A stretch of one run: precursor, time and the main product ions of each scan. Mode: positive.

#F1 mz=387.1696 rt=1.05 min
#1 84.081/85
#2 98.084/71
#3 102.036/96
#4 110.095/111
#5 116.071/173
#6 125.005/660
#7 130.055/248
#8 132.100/63
#9 138.091/69
#10 144.078/81
#11 146.060/103
#12 153.038/95
#13 153.066/61
#14 165.100/60
#15 170.066/131
#16 176.049/999
#17 177.050/63
#18 181.078/65
#19 183.100/63
#20 188.069/163
#21 191.119/150
#22 195.073/92
#23 212.129/176
#24 224.098/223
#25 229.154/160
#26 230.059/105
#27 230.138/875
#28 242.101/108
#29 251.121/151
#30 263.140/272
#31 270.091/260
#32 279.115/143
#33 296.121/85
#34 307.165/215
#35 315.148/425
#36 355.184/172

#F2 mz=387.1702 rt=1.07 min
#1 86.096/77
#2 98.085/158
#3 102.038/139
#4 110.096/130
#5 116.070/126
#6 125.005/574
#7 126.091/78
#8 130.056/418
#9 138.090/118
#10 143.062/112
#11 144.077/149
#12 153.036/128
#13 164.106/91
#14 165.101/117
#15 170.064/129
#16 176.049/999
#17 177.052/104
#18 178.045/89
#19 188.070/162
#20 191.118/157
#21 193.094/81
#22 195.074/101
#23 198.085/100
#24 212.129/143
#25 224.097/240
#26 229.153/173
#27 230.060/107
#28 230.139/968
#29 242.101/92
#30 251.120/104
#31 263.139/259
#32 270.091/207
#33 279.115/193
#34 307.164/156
#35 315.148/291
#36 355.186/252

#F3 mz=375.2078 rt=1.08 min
#1 84.083/42
#2 86.096/60
#3 118.066/70
#4 123.081/34
#5 126.091/274
#6 138.092/30
#7 144.080/61
#8 146.059/359
#9 147.062/70
#10 150.092/72
#11 154.085/140
#12 159.089/67
#13 164.107/41
#14 171.115/64
#15 180.103/34
#16 181.059/67
#17 182.117/60
#18 188.070/999
#19 189.072/88
#20 198.117/62
#21 205.097/128
#22 212.129/42
#23 216.120/72
#24 227.088/36
#25 230.137/100
#26 233.083/55
#27 245.074/46
#28 246.147/37
#29 263.176/32
#30 294.145/43
#31 309.177/35

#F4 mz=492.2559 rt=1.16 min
#1 86.096/91
#2 116.070/327
#3 164.107/155
#4 166.088/62
#5 170.062/66
#6 188.071/76
#7 194.116/86
#8 196.135/113
#9 200.091/69
#10 205.093/71
#11 212.129/205
#12 213.125/71
#13 217.118/175
#14 227.103/64
#15 230.139/999
#16 231.143/103
#17 239.104/64
#18 248.148/226
#19 265.154/538
#20 266.155/90
#21 285.177/64
#22 290.152/100
#23 293.150/262
#24 294.151/70
#25 295.164/246
#26 307.128/75
#27 313.176/378
#28 314.180/184
#29 323.157/90
#30 341.171/209
#31 359.175/74
#32 408.215/271
#33 409.212/91
#34 420.213/106
#35 438.222/120
#36 456.230/147

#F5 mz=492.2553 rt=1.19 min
#1 86.097/129
#2 116.071/109
#3 125.007/72
#4 128.108/81
#5 164.105/146
#6 194.118/96
#7 196.135/201
#8 200.089/73
#9 212.127/226
#10 217.080/73
#11 229.154/91
#12 230.140/999
#13 231.144/174
#14 232.146/97
#15 235.140/84
#16 239.101/78
#17 248.148/149
#18 261.149/97
#19 265.156/508
#20 267.119/74
#21 267.166/75
#22 277.122/70
#23 277.154/70
#24 293.149/338
#25 294.156/75
#26 295.168/157
#27 296.167/86
#28 313.178/457
#29 314.180/75
#30 323.160/220
#31 331.183/108
#32 341.174/159
#33 342.175/81
#34 408.212/299
#35 438.228/98
#36 456.233/264

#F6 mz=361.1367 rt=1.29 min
#1 79.055/52
#2 88.020/75
#3 95.047/76
#4 102.037/100
#5 110.096/99
#6 116.070/74
#7 125.004/85
#8 125.024/54
#9 129.049/81
#10 130.056/319
#11 131.063/179
#12 132.103/88
#13 136.076/102
#14 137.083/864
#15 138.087/223
#16 141.104/55
#17 144.081/379
#18 145.041/171
#19 145.082/72
#20 151.021/53
#21 152.029/111
#22 159.089/53
#23 163.035/112
#24 170.057/53
#25 177.052/999
#26 178.056/133
#27 183.073/86
#28 200.126/82
#29 201.116/80
#30 209.094/70
#31 223.090/580
#32 239.184/52
#33 255.062/308
#34 269.078/53
#35 270.084/82
#36 317.156/80

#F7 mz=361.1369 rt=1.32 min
#1 84.082/77
#2 88.022/53
#3 97.076/51
#4 102.037/77
#5 110.096/90
#6 113.068/54
#7 116.069/55
#8 125.005/133
#9 129.049/93
#10 130.057/391
#11 131.064/183
#12 136.076/125
#13 137.083/999
#14 138.091/151
#15 140.072/54
#16 141.100/54
#17 144.080/473
#18 145.042/256
#19 151.019/62
#20 152.029/155
#21 161.017/49
#22 168.049/54
#23 177.051/893
#24 178.059/213
#25 179.049/85
#26 180.071/55
#27 183.073/59
#28 185.054/79
#29 200.129/61
#30 201.119/70
#31 222.082/86
#32 223.091/423
#33 224.094/82
#34 255.065/161
#35 270.085/57
#36 300.124/52

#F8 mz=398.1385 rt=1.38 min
#1 97.026/37
#2 107.048/43
#3 110.072/40
#4 120.079/59
#5 123.079/36
#6 125.023/999
#7 126.027/42
#8 135.091/124
#9 137.080/36
#10 144.079/75
#11 147.090/46
#12 151.114/87
#13 157.018/39
#14 164.120/51
#15 169.082/45
#16 178.133/139
#17 180.068/37
#18 183.113/36
#19 185.027/84
#20 185.055/60
#21 189.080/69
#22 192.074/39
#23 210.101/43
#24 211.111/95
#25 212.112/44
#26 217.098/46
#27 225.114/37
#28 230.124/41
#29 235.081/83
#30 239.097/46
#31 271.074/224
#32 305.096/54
#33 307.109/55
#34 312.167/41
#35 336.138/355
#36 337.147/64

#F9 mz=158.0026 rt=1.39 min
#1 72.936/66
#2 78.997/48
#3 90.948/35
#4 91.053/80
#5 94.041/37
#6 103.054/30
#7 115.054/233
#8 117.067/245
#9 127.052/76
#10 128.049/56
#11 143.072/489
#12 144.081/999
#13 155.060/143

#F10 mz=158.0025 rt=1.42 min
#1 72.937/120
#2 91.054/132
#3 97.010/124
#4 106.991/73
#5 115.054/326
#6 116.055/57
#7 116.991/52
#8 117.068/515
#9 127.054/129
#10 142.064/51
#11 143.074/543
#12 144.081/999
#13 145.068/73
#14 155.061/64

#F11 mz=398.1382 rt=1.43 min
#1 70.064/45
#2 95.048/42
#3 95.085/42
#4 116.070/39
#5 120.080/48
#6 123.080/46
#7 125.023/999
#8 126.026/92
#9 135.091/191
#10 144.083/120
#11 144.996/44
#12 150.105/68
#13 151.112/84
#14 164.119/49
#15 166.093/45
#16 178.133/91
#17 180.064/45
#18 181.086/52
#19 185.055/62
#20 187.109/80
#21 195.099/41
#22 209.077/51
#23 210.062/40
#24 211.110/101
#25 225.113/44
#26 237.112/72
#27 271.075/273
#28 272.081/39
#29 305.095/45
#30 309.125/40
#31 336.138/548
#32 337.139/61

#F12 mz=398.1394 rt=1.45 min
#1 97.064/43
#2 116.070/80
#3 120.080/75
#4 124.039/43
#5 125.024/999
#6 126.024/63
#7 135.091/233
#8 140.067/60
#9 144.083/55
#10 147.090/115
#11 151.110/92
#12 152.117/41
#13 156.077/43
#14 165.130/43
#15 169.137/43
#16 178.135/104
#17 180.071/46
#18 181.080/44
#19 185.027/147
#20 187.107/63
#21 187.142/71
#22 209.043/43
#23 211.092/59
#24 211.115/118
#25 223.143/73
#26 225.108/65
#27 235.106/44
#28 239.093/57
#29 271.076/335
#30 272.075/80
#31 336.139/266
#32 337.138/51
#33 338.134/63

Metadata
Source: Homo sapiens
Instrument: maXis
Study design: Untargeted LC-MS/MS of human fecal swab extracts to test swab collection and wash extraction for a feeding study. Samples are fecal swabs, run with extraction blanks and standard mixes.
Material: feces (swab extract)
Extract: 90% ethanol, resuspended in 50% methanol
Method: C18 RP-UHPLC, positive ESI, Bruker maXis Impact HD
Dataset: feeding study
Tags: human, fecal, swab wash test
